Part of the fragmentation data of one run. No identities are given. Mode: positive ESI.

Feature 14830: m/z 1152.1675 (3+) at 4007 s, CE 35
1062.9280 <31> / 1109.1848 <33> / 1132.0039 <34> / 1137.8253 <98> / 1291.5779 <58> / 1300.6365 <49> / 1435.3115 <33> / 1833.9363 <100> / 1922.9501 <76> / 1927.9037 <52> / 1978.1754 <34> / 1987.2494 <33> / 1992.2106 <31> / 1997.7859 <73>

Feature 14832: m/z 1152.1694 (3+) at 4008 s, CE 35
1131.7410 <33> / 1137.7229 <60> / 1140.5143 <25> / 1291.0358 <46> / 1291.7683 <66> / 1300.3164 <64> / 1933.1146 <38> / 1962.6549 <54> / 1977.3698 <37> / 1978.4764 <30> / 1987.4432 <50> / 1991.6041 <47> / 1992.3287 <27> / 1998.0336 <100>

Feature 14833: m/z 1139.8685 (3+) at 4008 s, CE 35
1800.1073 <7> / 1891.8440 <7> / 1928.8221 <7> / 1930.5997 <11> / 1950.5696 <12> / 1957.3011 <43> / 1961.7161 <24> / 1969.1511 <48> / 1981.0876 <44> / 1987.0935 <49> / 1990.7623 <81> / 1992.5538 <20> / 1993.8883 <100> / 1995.8219 <19>

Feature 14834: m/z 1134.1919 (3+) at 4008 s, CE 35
1097.2629 <15> / 1464.2712 <14> / 1570.0369 <15> / 1870.0614 <24> / 1946.5452 <22> / 1953.1329 <26> / 1956.6813 <55> / 1967.1249 <100> / 1968.3353 <18> / 1976.6111 <52> / 1977.8427 <15> / 1986.5663 <36> / 1995.4213 <28> / 1996.3495 <35>

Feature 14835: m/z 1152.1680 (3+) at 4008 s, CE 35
1137.4701 <21> / 1878.5968 <21> / 1898.5432 <14> / 1923.6340 <22> / 1932.7782 <26> / 1943.0011 <54> / 1957.1124 <18> / 1960.9641 <36> / 1983.5735 <13> / 1984.8864 <15> / 1987.8577 <23> / 1991.4867 <81> / 1992.6912 <23> / 1995.4259 <100>

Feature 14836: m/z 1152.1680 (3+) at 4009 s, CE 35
1132.0922 <9> / 1134.4786 <10> / 1137.4954 <8> / 1138.1979 <18> / 1291.6099 <18> / 1292.4586 <11> / 1300.3944 <13> / 1884.4039 <9> / 1927.1702 <17> / 1928.6154 <11> / 1961.1075 <100> / 1964.1586 <9> / 1992.3298 <16> / 1995.5787 <7>

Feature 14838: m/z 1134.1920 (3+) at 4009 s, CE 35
1098.3074 <15> / 1464.2570 <17> / 1866.4110 <34> / 1887.2268 <19> / 1903.5072 <23> / 1920.5438 <16> / 1963.3419 <14> / 1978.8502 <42> / 1988.1951 <14> / 1991.7626 <24> / 1993.2883 <78> / 1994.5978 <57> / 1995.9943 <100> / 1999.5588 <86>

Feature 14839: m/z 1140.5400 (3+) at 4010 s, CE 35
1889.8966 <11> / 1891.3409 <9> / 1894.6185 <100> / 1936.0170 <20> / 1949.9645 <8> / 1952.2828 <31> / 1955.2909 <21> / 1960.0149 <9> / 1964.2789 <11> / 1973.7029 <16> / 1976.9628 <27> / 1992.2889 <11> / 1993.6017 <50> / 1998.5990 <11>

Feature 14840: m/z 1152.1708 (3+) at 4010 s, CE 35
1067.4159 <27> / 1068.9302 <32> / 1131.8032 <29> / 1134.5450 <38> / 1137.6360 <44> / 1138.4124 <46> / 1282.8196 <24> / 1291.4098 <100> / 1292.0161 <27> / 1300.4131 <60> / 1301.2220 <28> / 1426.0287 <25> / 1926.5514 <29> / 1988.5602 <73>

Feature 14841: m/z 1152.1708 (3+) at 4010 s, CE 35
1137.8020 <5> / 1824.1036 <7> / 1849.2717 <6> / 1868.7040 <8> / 1903.0272 <9> / 1915.8751 <18> / 1930.6759 <39> / 1956.0466 <8> / 1960.8820 <19> / 1966.7151 <50> / 1983.8856 <4> / 1988.4032 <100> / 1989.8746 <12> / 1998.7477 <44>

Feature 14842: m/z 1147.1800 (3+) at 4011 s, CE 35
1186.2639 <12> / 1283.6501 <12> / 1292.2428 <36> / 1426.9838 <10> / 1941.5826 <10> / 1950.6085 <22> / 1958.2605 <100> / 1958.8995 <22> / 1965.4962 <20> / 1969.4124 <28> / 1972.9285 <96> / 1980.0887 <24> / 1986.3666 <25> / 1993.5021 <15>

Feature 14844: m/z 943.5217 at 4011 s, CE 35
447.1076 <33> / 712.2726 <29> / 770.5795 <29> / 779.1616 <33> / 797.5231 <61> / 800.5244 <43> / 813.5221 <36> / 826.5282 <45> / 840.8577 <31> / 856.0679 <29> / 863.4234 <30> / 892.5327 <56> / 916.7160 <37> / 928.5449 <100>

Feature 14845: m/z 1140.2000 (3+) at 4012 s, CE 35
1820.7509 <11> / 1854.8571 <8> / 1885.8738 <8> / 1906.0115 <12> / 1923.3938 <15> / 1930.9918 <9> / 1935.5326 <44> / 1940.5665 <17> / 1976.5790 <10> / 1978.3920 <13> / 1983.3212 <16> / 1990.5641 <8> / 1994.1023 <51> / 1999.3339 <100>

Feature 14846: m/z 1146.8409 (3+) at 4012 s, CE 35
1132.4391 <31> / 1840.4369 <29> / 1888.2415 <51> / 1917.4662 <44> / 1947.8280 <28> / 1957.8634 <38> / 1968.0969 <42> / 1972.9569 <65> / 1975.0461 <28> / 1985.7239 <96> / 1987.5588 <65> / 1990.3221 <78> / 1994.6656 <100> / 1999.1129 <37>

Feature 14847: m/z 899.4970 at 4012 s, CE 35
470.0629 <23> / 604.7809 <27> / 657.5816 <37> / 659.3539 <20> / 666.9510 <15> / 677.4995 <21> / 763.2255 <22> / 770.9064 <23> / 809.7960 <24> / 841.5740 <15> / 855.6527 <24> / 865.5968 <22> / 883.4905 <100> / 884.6898 <22>

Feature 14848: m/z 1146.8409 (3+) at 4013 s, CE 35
1063.8937 <44> / 1132.8489 <69> / 1135.6608 <33> / 1284.3232 <34> / 1292.4343 <79> / 1293.4607 <46> / 1856.1683 <76> / 1916.2267 <33> / 1949.9163 <39> / 1958.4784 <32> / 1960.9996 <51> / 1974.0111 <41> / 1986.9480 <100> / 1995.7083 <32>

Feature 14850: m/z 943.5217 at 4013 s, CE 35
269.0811 <56> / 758.4997 <72> / 768.2065 <59> / 883.0470 <79> / 895.8843 <63> / 925.4360 <100> / 926.3163 <48> / 927.7524 <84>

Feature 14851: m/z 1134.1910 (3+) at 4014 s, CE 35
1121.1156 <28> / 1406.3153 <26> / 1454.4745 <38> / 1464.1844 <24> / 1597.9857 <40> / 1892.4703 <32> / 1897.6803 <79> / 1938.6820 <67> / 1947.3165 <28> / 1962.6285 <100> / 1971.9022 <29> / 1975.9427 <36> / 1988.2820 <50> / 1997.4934 <24>

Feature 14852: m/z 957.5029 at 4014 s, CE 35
580.5768 <66> / 620.5374 <92> / 657.3427 <50> / 681.3804 <100> / 696.3419 <25> / 713.4830 <49> / 772.7274 <95> / 774.6476 <20> / 799.1987 <36> / 844.8109 <51> / 864.7437 <58> / 913.4558 <69> / 940.4389 <20> / 948.0099 <71>

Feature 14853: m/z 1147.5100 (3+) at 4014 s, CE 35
862.3508 <8> / 1132.1885 <17> / 1132.8008 <10> / 1284.0364 <9> / 1292.3594 <38> / 1293.2461 <14> / 1427.2184 <12> / 1917.6471 <28> / 1947.4882 <45> / 1964.9369 <100> / 1970.0403 <45> / 1976.3456 <19> / 1985.6832 <39> / 1988.7579 <22>

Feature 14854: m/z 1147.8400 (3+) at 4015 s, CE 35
1130.0813 <17> / 1132.9178 <26> / 1292.4290 <23> / 1293.3025 <24> / 1378.9640 <16> / 1929.2024 <19> / 1932.0491 <80> / 1958.4904 <45> / 1963.5038 <28> / 1972.4911 <17> / 1979.6188 <100> / 1984.3322 <17> / 1985.7975 <79> / 1991.2659 <18>

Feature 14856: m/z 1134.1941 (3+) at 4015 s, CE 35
1090.2585 <60> / 1095.8783 <100> / 1118.7400 <59> / 1167.8016 <49> / 1395.0232 <48> / 1403.6630 <73> / 1452.2041 <62> / 1461.4188 <73> / 1567.2180 <77> / 1595.1350 <61> / 1861.6639 <72> / 1926.3206 <54> / 1976.8015 <95> / 1995.2039 <94>

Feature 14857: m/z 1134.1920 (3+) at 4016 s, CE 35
1090.3666 <4> / 1096.2517 <5> / 1223.0300 <5> / 1509.8085 <4> / 1567.2134 <4> / 1887.0211 <33> / 1898.8025 <4> / 1934.8654 <15> / 1961.3446 <5> / 1974.2716 <43> / 1975.1116 <11> / 1984.8458 <100> / 1992.3854 <5> / 1998.3114 <6>

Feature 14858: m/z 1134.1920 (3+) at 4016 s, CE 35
1101.4077 <33> / 1110.8330 <52> / 1403.9082 <39> / 1460.8251 <37> / 1509.8942 <38> / 1567.3522 <32> / 1595.1019 <32> / 1899.0507 <46> / 1902.8801 <43> / 1957.7047 <32> / 1962.2474 <97> / 1974.8585 <43> / 1994.2024 <40> / 1996.2567 <100>

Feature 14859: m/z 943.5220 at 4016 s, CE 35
438.3481 <35> / 485.4847 <30> / 612.4115 <100> / 628.4456 <20> / 629.6398 <31> / 632.6082 <33> / 732.4619 <78> / 798.5783 <36> / 852.6943 <86> / 882.7050 <23> / 909.3419 <84> / 926.4688 <36> / 928.6523 <42> / 929.6971 <43>

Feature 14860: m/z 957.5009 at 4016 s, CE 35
399.3810 <16> / 486.1288 <15> / 535.2004 <19> / 571.2950 <22> / 698.8071 <57> / 701.8264 <31> / 819.2947 <77> / 837.4818 <35> / 856.4761 <39> / 895.5967 <100> / 925.8358 <22> / 929.1331 <62> / 930.7864 <48> / 940.4495 <73>

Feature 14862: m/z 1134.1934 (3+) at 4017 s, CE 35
1090.3486 <44> / 1096.6130 <28> / 1118.9662 <27> / 1232.2753 <27> / 1452.1310 <33> / 1461.3362 <36> / 1567.4230 <31> / 1595.1760 <35> / 1908.4562 <50> / 1931.2283 <64> / 1953.6780 <28> / 1985.4896 <36> / 1992.6218 <100> / 1994.6517 <63>

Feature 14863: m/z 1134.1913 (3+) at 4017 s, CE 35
1301.3252 <19> / 1461.2526 <41> / 1567.2939 <18> / 1594.6990 <17> / 1787.2982 <89> / 1892.1718 <49> / 1936.2299 <26> / 1950.6013 <60> / 1970.1766 <72> / 1991.2312 <95> / 1994.0944 <37> / 1997.3811 <33> / 1999.0365 <100> / 1999.8583 <72>

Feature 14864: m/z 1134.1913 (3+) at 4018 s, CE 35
1090.1204 <25> / 1101.3041 <21> / 1110.6173 <25> / 1403.9279 <21> / 1452.3295 <23> / 1460.8748 <21> / 1461.7305 <23> / 1510.0168 <25> / 1886.5149 <20> / 1888.0109 <22> / 1922.4172 <23> / 1946.6918 <20> / 1953.5667 <24> / 1997.8376 <100>

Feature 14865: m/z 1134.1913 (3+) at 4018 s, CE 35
1855.4689 <31> / 1857.3634 <51> / 1923.3339 <60> / 1926.6688 <32> / 1943.7396 <12> / 1951.4398 <39> / 1960.5240 <11> / 1970.9801 <33> / 1978.1910 <49> / 1982.8077 <90> / 1989.0087 <17> / 1992.6516 <24> / 1997.9669 <100> / 1999.9275 <78>

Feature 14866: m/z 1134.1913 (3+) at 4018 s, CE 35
1045.1578 <29> / 1090.4852 <28> / 1104.9005 <34> / 1113.5994 <46> / 1119.3097 <48> / 1403.9332 <30> / 1404.5526 <29> / 1452.1744 <30> / 1462.1735 <31> / 1567.9956 <49> / 1595.4220 <27> / 1830.2296 <86> / 1965.8854 <100> / 1966.7596 <27>

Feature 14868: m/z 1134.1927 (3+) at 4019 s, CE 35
1033.2926 <41> / 1057.1853 <41> / 1096.0718 <48> / 1101.0997 <47> / 1110.5815 <57> / 1112.9185 <44> / 1394.8016 <56> / 1403.7581 <61> / 1452.2161 <55> / 1461.0834 <63> / 1509.6190 <47> / 1567.1211 <58> / 1978.7924 <45> / 1983.1029 <100>

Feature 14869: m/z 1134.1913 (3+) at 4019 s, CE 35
1095.6101 <14> / 1116.3365 <13> / 1461.4178 <26> / 1871.5969 <13> / 1901.5128 <22> / 1910.5272 <100> / 1936.3207 <28> / 1952.2301 <33> / 1965.8859 <24> / 1976.6949 <18> / 1978.8373 <21> / 1992.4803 <76> / 1996.4816 <14> / 1997.8588 <15>

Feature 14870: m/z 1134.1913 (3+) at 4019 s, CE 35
1090.5182 <67> / 1095.6908 <53> / 1113.2393 <49> / 1119.2997 <45> / 1403.8234 <46> / 1452.1425 <71> / 1461.5140 <62> / 1567.5763 <70> / 1586.1879 <62> / 1594.9988 <61> / 1912.6681 <44> / 1957.4943 <100> / 1977.7625 <63> / 1997.5988 <84>

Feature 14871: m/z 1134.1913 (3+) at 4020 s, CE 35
1913.1554 <70> / 1915.7728 <47> / 1917.7961 <18> / 1922.4386 <25> / 1924.7797 <21> / 1951.4078 <46> / 1956.7507 <14> / 1963.2908 <11> / 1980.5807 <80> / 1982.9513 <17> / 1990.7869 <11> / 1992.7008 <16> / 1997.3644 <100> / 1998.6490 <10>

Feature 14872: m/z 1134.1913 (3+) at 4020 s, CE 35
976.3090 <54> / 1033.7922 <53> / 1090.3047 <60> / 1096.4104 <100> / 1119.3669 <67> / 1404.6205 <56> / 1452.9515 <54> / 1461.9769 <91> / 1567.7904 <57> / 1595.3574 <60> / 1971.4261 <60> / 1981.4381 <74> / 1982.1744 <54> / 1990.9603 <61>

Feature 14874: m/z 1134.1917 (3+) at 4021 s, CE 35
1856.4139 <16> / 1882.8385 <17> / 1913.7301 <100> / 1932.3698 <21> / 1938.4089 <44> / 1946.2916 <28> / 1956.6088 <76> / 1958.7244 <83> / 1970.0211 <96> / 1985.2274 <48> / 1993.0377 <13> / 1993.8263 <29> / 1995.9329 <59> / 1999.2615 <14>

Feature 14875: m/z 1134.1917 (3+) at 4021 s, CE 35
1090.1565 <16> / 1091.0624 <23> / 1095.9875 <15> / 1113.2616 <16> / 1117.0710 <16> / 1119.8569 <19> / 1404.0359 <22> / 1452.2711 <22> / 1462.1898 <27> / 1510.3328 <32> / 1568.0303 <28> / 1595.6710 <22> / 1968.3195 <23> / 1972.8993 <100>

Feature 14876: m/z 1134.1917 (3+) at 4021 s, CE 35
1051.6614 <16> / 1090.5748 <15> / 1102.2999 <21> / 1119.9312 <20> / 1405.1725 <15> / 1453.4320 <22> / 1461.8878 <17> / 1511.2085 <16> / 1568.8776 <27> / 1596.4384 <15> / 1906.1874 <19> / 1980.9333 <24> / 1997.3567 <27> / 1998.8362 <100>

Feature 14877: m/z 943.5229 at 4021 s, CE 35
441.2753 <71> / 634.7341 <14> / 847.7335 <47> / 887.6268 <58> / 899.5414 <68> / 905.8613 <72> / 909.5874 <22> / 924.6987 <51> / 926.4693 <100>

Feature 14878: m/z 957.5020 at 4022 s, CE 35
333.2238 <46> / 477.1904 <23> / 681.4169 <43> / 743.1866 <19> / 764.3713 <31> / 772.5844 <43> / 797.5215 <32> / 840.5367 <27> / 857.5604 <22> / 872.3446 <80> / 922.6053 <41> / 923.4331 <34> / 929.5155 <68> / 939.5801 <100>

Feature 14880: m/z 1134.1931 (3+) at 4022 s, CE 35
1096.7285 <59> / 1119.8762 <40> / 1366.1254 <39> / 1453.2600 <63> / 1461.8066 <54> / 1510.8837 <35> / 1930.9358 <36> / 1953.3489 <44> / 1963.3176 <88> / 1971.7415 <35> / 1975.8822 <69> / 1981.0690 <80> / 1991.4720 <35> / 1995.0692 <100>

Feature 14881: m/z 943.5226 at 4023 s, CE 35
577.3732 <42> / 582.7044 <32> / 599.2710 <31> / 612.8603 <29> / 617.0266 <57> / 624.3651 <32> / 778.8635 <41> / 801.1330 <34> / 811.3314 <36> / 827.4762 <95> / 843.9874 <91> / 881.6046 <79> / 922.7344 <33> / 925.5428 <100>

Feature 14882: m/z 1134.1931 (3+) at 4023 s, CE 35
1120.0483 <14> / 1405.5096 <14> / 1463.1580 <14> / 1569.1953 <18> / 1862.1785 <16> / 1893.2269 <17> / 1906.3241 <13> / 1934.7894 <13> / 1939.9557 <24> / 1947.1869 <20> / 1970.8041 <14> / 1991.3801 <28> / 1992.7333 <100> / 1998.2511 <83>

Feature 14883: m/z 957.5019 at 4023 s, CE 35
456.3562 <89> / 554.1934 <27> / 632.2294 <42> / 635.1268 <68> / 759.0491 <33> / 769.8444 <77> / 774.4412 <100> / 792.6659 <20> / 823.7431 <76> / 838.8510 <98> / 889.2897 <37> / 930.8169 <73> / 940.3049 <31>

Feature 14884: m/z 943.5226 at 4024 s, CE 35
461.2149 <14> / 524.3934 <29> / 575.0902 <20> / 602.4934 <27> / 691.1534 <25> / 768.0105 <35> / 778.4056 <15> / 817.3937 <14> / 846.0628 <27> / 863.9587 <96> / 879.8870 <100> / 898.4988 <68> / 926.4355 <32> / 927.4160 <17>

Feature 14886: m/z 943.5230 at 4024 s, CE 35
412.9014 <18> / 467.2946 <16> / 585.5178 <31> / 599.5251 <14> / 640.4678 <51> / 767.3815 <25> / 796.0062 <18> / 799.3610 <26> / 805.3579 <24> / 844.0742 <34> / 897.2491 <24> / 904.8147 <24> / 915.5214 <13> / 920.9302 <100>

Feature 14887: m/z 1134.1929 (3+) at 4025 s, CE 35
1111.6638 <3> / 1511.0712 <3> / 1878.7511 <3> / 1896.8702 <4> / 1936.5204 <5> / 1950.3000 <5> / 1964.9088 <11> / 1981.7916 <8> / 1982.8043 <9> / 1983.9260 <5> / 1987.9564 <16> / 1988.7687 <14> / 1993.0175 <100> / 1995.0123 <3>

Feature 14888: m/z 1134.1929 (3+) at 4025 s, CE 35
1848.2369 <21> / 1896.7045 <10> / 1922.9441 <13> / 1936.1277 <10> / 1952.9913 <13> / 1957.7916 <63> / 1961.4827 <18> / 1963.4530 <100> / 1972.2655 <44> / 1975.2592 <24> / 1976.8597 <11> / 1986.5455 <9> / 1992.5919 <20> / 1993.6796 <13>

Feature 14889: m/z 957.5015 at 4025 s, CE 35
343.0904 <40> / 365.1884 <48> / 440.4814 <89> / 597.4230 <100> / 598.5245 <58> / 602.6271 <36> / 778.4733 <43> / 796.3576 <33> / 826.3208 <35> / 866.6503 <42> / 894.3159 <83> / 902.7920 <85> / 928.7554 <52> / 940.4318 <39>

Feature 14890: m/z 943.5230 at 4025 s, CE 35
425.4999 <22> / 457.5431 <30> / 518.1474 <13> / 556.3930 <12> / 584.3452 <15> / 588.3470 <58> / 601.0007 <34> / 716.8509 <30> / 850.4064 <43> / 870.3591 <100> / 871.6115 <62> / 888.1658 <43> / 899.6188 <24> / 910.5568 <17>

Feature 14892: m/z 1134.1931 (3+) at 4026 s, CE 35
1875.1570 <63> / 1920.6371 <53> / 1923.8351 <89> / 1933.6324 <71> / 1939.0536 <100> / 1944.5741 <59> / 1949.5651 <70> / 1964.0233 <65> / 1972.6584 <65> / 1976.1068 <75> / 1979.5087 <58> / 1980.5245 <64> / 1986.1804 <50> / 1993.2687 <54>

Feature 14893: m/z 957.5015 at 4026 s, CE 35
320.9309 <46> / 526.4328 <47> / 579.6387 <23> / 596.9609 <36> / 598.1422 <77> / 616.1076 <62> / 684.5840 <39> / 776.3033 <23> / 786.5007 <70> / 818.7849 <31> / 845.6298 <28> / 866.7214 <41> / 869.5670 <100> / 902.8574 <51>

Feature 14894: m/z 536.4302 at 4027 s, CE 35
358.3925 <2> / 458.5261 <13> / 518.4989 <100> / 519.5100 <2>

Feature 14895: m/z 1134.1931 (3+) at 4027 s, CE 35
1097.3901 <9> / 1463.3876 <10> / 1596.5250 <7> / 1915.5022 <18> / 1924.8347 <7> / 1955.3879 <7> / 1961.9030 <13> / 1969.3329 <25> / 1980.9972 <11> / 1981.9408 <25> / 1983.3390 <35> / 1987.2062 <33> / 1989.9148 <100> / 1995.6381 <8>

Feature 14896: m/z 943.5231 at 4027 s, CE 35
425.2582 <75> / 447.5394 <52> / 477.4706 <32> / 546.4237 <21> / 598.1336 <20> / 630.5056 <78> / 676.4608 <74> / 731.5637 <24> / 775.5693 <18> / 785.8640 <66> / 797.8721 <84> / 882.2709 <30> / 884.6173 <88> / 928.1166 <100>

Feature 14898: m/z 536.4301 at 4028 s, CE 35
314.3320 <2> / 440.4485 <11> / 458.5159 <11> / 518.5051 <100> / 519.6110 <4>

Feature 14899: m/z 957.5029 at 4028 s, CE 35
580.3466 <57> / 668.9505 <86> / 671.0788 <43> / 823.7226 <85> / 840.8208 <85> / 900.9235 <46> / 902.8133 <80> / 927.9335 <50> / 930.6749 <96> / 931.5523 <100> / 933.1884 <62> / 936.7661 <86> / 941.8186 <44> / 946.9888 <60>

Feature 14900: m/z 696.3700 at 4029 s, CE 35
259.2067 <5> / 263.1204 <84> / 287.1784 <34> / 371.2280 <4> / 410.3339 <82> / 434.1584 <100> / 458.4916 <7> / 468.6556 <4> / 497.5732 <5> / 531.3300 <14> / 557.3677 <9> / 581.4112 <8> / 607.4719 <7> / 678.3294 <8>

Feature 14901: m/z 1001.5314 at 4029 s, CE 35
441.8924 <30> / 443.9896 <48> / 599.6261 <17> / 627.2028 <66> / 721.1962 <44> / 744.4834 <100> / 765.2825 <41> / 859.4038 <21> / 871.5161 <26> / 903.9534 <36> / 975.9948 <58> / 984.2222 <30>

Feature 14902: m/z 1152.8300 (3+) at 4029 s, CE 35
1068.8875 <25> / 1131.8864 <20> / 1134.5597 <15> / 1137.8778 <46> / 1291.4706 <27> / 1300.8625 <17> / 1860.7767 <23> / 1906.2457 <13> / 1937.8119 <18> / 1954.0773 <12> / 1956.5844 <32> / 1958.9833 <45> / 1975.4420 <47> / 1999.5406 <100>

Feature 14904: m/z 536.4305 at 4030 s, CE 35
440.4511 <9> / 458.4819 <12> / 518.5097 <100> / 519.5243 <2>

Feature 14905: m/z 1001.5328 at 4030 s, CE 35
441.2218 <40> / 445.5434 <100> / 469.2594 <33> / 557.1416 <39> / 693.7541 <66> / 811.8398 <73> / 812.5923 <63> / 819.9934 <25> / 884.4471 <65> / 887.6573 <25> / 888.7565 <40> / 890.9910 <98> / 980.5906 <55>

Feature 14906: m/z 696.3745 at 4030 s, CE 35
217.1629 <4> / 245.1611 <4> / 259.1417 <9> / 263.2105 <54> / 287.1527 <39> / 410.3233 <64> / 416.3447 <3> / 434.2274 <100> / 531.3043 <10> / 546.0486 <3> / 566.7327 <3> / 591.9820 <3> / 668.5132 <2> / 678.6208 <13>

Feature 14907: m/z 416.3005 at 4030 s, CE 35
362.2856 <5> / 370.3737 <8> / 380.2962 <53> / 398.3286 <100>

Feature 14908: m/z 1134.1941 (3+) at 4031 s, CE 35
1086.3623 <25> / 1097.9387 <32> / 1120.0405 <23> / 1120.8987 <32> / 1169.1321 <22> / 1396.2594 <23> / 1454.3837 <26> / 1462.9609 <30> / 1587.6473 <22> / 1838.3558 <81> / 1931.4568 <69> / 1967.3381 <41> / 1972.8259 <100> / 1988.7948 <32>

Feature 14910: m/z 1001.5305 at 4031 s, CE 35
324.3388 <17> / 344.1451 <16> / 480.9865 <50> / 568.7831 <34> / 686.0477 <100> / 728.1920 <34> / 739.5923 <43> / 777.9336 <98> / 955.6556 <8> / 970.3860 <52> / 983.6326 <13>

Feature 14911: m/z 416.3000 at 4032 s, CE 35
286.1584 <2> / 362.3389 <6> / 370.3941 <3> / 380.3091 <58> / 398.3079 <100>

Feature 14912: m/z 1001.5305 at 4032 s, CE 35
377.7414 <25> / 653.4385 <16> / 736.2342 <34> / 775.3916 <46> / 815.4264 <43> / 853.5300 <30> / 880.0619 <100> / 888.4812 <54> / 930.8083 <75> / 991.1016 <42> / 995.4563 <28>

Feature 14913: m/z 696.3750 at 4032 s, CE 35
245.1882 <3> / 259.1709 <11> / 263.2088 <91> / 287.1650 <50> / 410.2637 <100> / 434.1870 <99> / 531.1496 <15> / 565.2134 <2> / 581.2642 <6> / 678.2092 <12>

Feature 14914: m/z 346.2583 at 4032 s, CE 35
328.2224 <100>

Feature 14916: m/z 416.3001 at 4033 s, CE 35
362.2759 <7> / 370.4391 <2> / 379.8116 <3> / 380.4335 <53> / 398.2648 <100>

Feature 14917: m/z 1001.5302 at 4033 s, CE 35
445.0563 <63> / 842.7627 <47> / 877.2676 <21> / 894.4441 <47> / 918.1589 <80> / 927.6584 <94> / 951.5985 <68> / 957.6857 <30> / 958.5381 <100> / 981.4719 <30> / 984.7134 <67> / 988.7756 <21>

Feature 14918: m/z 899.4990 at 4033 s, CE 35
452.2454 <41> / 547.3566 <100> / 560.7438 <40> / 652.3286 <42> / 688.4374 <45> / 718.3356 <39> / 740.6660 <51> / 792.7318 <53> / 826.7378 <82> / 852.6880 <58> / 854.6955 <91> / 877.6618 <41> / 880.4166 <46> / 881.5247 <59>

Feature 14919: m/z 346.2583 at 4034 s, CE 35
123.1005 <3> / 164.2121 <4> / 214.9039 <4> / 300.2290 <6> / 310.2677 <5> / 328.2971 <100> / 329.2828 <3> / 330.9124 <3>

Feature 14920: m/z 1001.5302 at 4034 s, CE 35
592.9189 <7> / 707.5980 <12> / 721.4747 <25> / 871.6428 <39> / 872.5035 <17> / 919.6412 <18> / 978.7502 <100>

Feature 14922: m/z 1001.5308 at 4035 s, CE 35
410.4150 <41> / 446.0257 <30> / 564.7211 <35> / 642.7153 <31> / 648.8951 <27> / 756.5462 <64> / 814.5638 <28> / 855.1447 <30> / 883.5038 <52> / 941.8186 <45> / 960.0554 <100> / 967.2510 <48> / 969.6639 <33> / 984.5859 <34>

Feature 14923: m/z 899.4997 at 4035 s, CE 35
413.2807 <42> / 535.9420 <76> / 590.4568 <43> / 677.4499 <45> / 687.3605 <96> / 717.6382 <47> / 787.3992 <49> / 793.2079 <52> / 797.1498 <47> / 809.0501 <58> / 824.8994 <89> / 863.0575 <79> / 880.7283 <46> / 881.7447 <100>

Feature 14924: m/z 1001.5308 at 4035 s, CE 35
551.4618 <15> / 585.7527 <22> / 591.9745 <9> / 597.5605 <45> / 702.5887 <52> / 795.4496 <19> / 839.8595 <42> / 898.8719 <33> / 905.1920 <19> / 920.7897 <14> / 938.3042 <41> / 960.2875 <100> / 985.4899 <51>

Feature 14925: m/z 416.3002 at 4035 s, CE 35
363.1999 <8> / 381.2912 <52> / 398.2607 <8> / 399.3117 <100>

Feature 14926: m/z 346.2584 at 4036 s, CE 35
214.9457 <2> / 328.2256 <100>

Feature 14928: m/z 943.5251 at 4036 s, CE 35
569.3965 <68> / 594.4988 <44> / 599.3331 <100> / 634.7427 <44> / 714.4951 <52> / 770.3337 <82> / 784.3573 <52> / 798.3697 <46> / 825.9282 <68> / 830.5400 <49> / 831.5998 <57> / 872.9573 <56> / 877.0077 <73> / 925.2547 <49>

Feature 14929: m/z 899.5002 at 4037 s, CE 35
341.2474 <26> / 497.4774 <27> / 551.4357 <31> / 637.3813 <31> / 737.4938 <41> / 739.3329 <100> / 751.2870 <42> / 793.5792 <42> / 811.0591 <28> / 818.0170 <66> / 839.1326 <62> / 842.6187 <67> / 857.0518 <35> / 881.6512 <79>

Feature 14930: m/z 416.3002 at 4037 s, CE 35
298.1693 <2> / 362.2835 <2> / 363.3233 <6> / 380.3421 <27> / 381.3456 <55> / 398.3001 <62> / 399.2787 <100>

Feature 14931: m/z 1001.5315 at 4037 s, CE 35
517.2519 <35> / 517.9767 <19> / 701.4549 <49> / 787.5468 <100> / 795.4745 <20> / 854.5500 <16> / 867.7539 <31> / 884.5375 <13> / 899.8064 <16>

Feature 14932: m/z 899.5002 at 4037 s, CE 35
283.2926 <33> / 468.8185 <48> / 614.7622 <26> / 632.9881 <26> / 692.4051 <46> / 722.2624 <45> / 778.5161 <27> / 805.5084 <37> / 825.4034 <41> / 837.1824 <46> / 842.4334 <29> / 872.9247 <31> / 881.8420 <100> / 882.6708 <49>

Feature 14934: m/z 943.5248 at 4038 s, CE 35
441.2063 <100> / 442.3488 <29> / 529.5370 <30> / 598.9788 <70> / 616.6260 <23> / 618.1780 <45> / 630.1589 <58> / 765.2337 <65> / 793.7678 <53> / 868.8635 <27> / 885.5884 <41> / 898.3702 <86> / 912.3161 <33> / 916.8312 <68>

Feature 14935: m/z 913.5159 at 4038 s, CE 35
333.3825 <32> / 427.2716 <44> / 476.9711 <14> / 517.3641 <22> / 751.2820 <13> / 770.3546 <54> / 782.0869 <23> / 783.6270 <26> / 790.3422 <39> / 816.5347 <8> / 860.3021 <31> / 894.7137 <100> / 896.4897 <71>

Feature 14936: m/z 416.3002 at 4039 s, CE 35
286.2395 <3> / 362.3849 <3> / 363.3499 <6> / 370.3501 <3> / 380.3180 <27> / 381.3808 <50> / 398.3297 <81> / 399.3391 <100>

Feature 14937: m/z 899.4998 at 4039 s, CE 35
426.2665 <50> / 626.5481 <82> / 681.3749 <99> / 721.5803 <73> / 741.4336 <100> / 769.5344 <46> / 774.9422 <57> / 787.2924 <48> / 800.7499 <55> / 801.9433 <65> / 837.7877 <81> / 844.2441 <50> / 857.1716 <60> / 882.4836 <52>

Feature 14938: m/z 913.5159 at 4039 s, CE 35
468.3068 <36> / 521.4556 <20> / 602.8658 <25> / 761.6286 <47> / 768.0452 <26> / 783.7286 <31> / 810.6359 <22> / 823.1417 <19> / 848.9375 <43> / 855.5169 <52> / 862.7489 <25> / 871.4650 <28> / 887.2964 <85> / 896.6783 <100>

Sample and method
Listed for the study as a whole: food metagenome, blank sample
MS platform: LTQ-FT (Thermo Fisher Scientific)
Sample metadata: food: Natto; organism: food metagenome
Title: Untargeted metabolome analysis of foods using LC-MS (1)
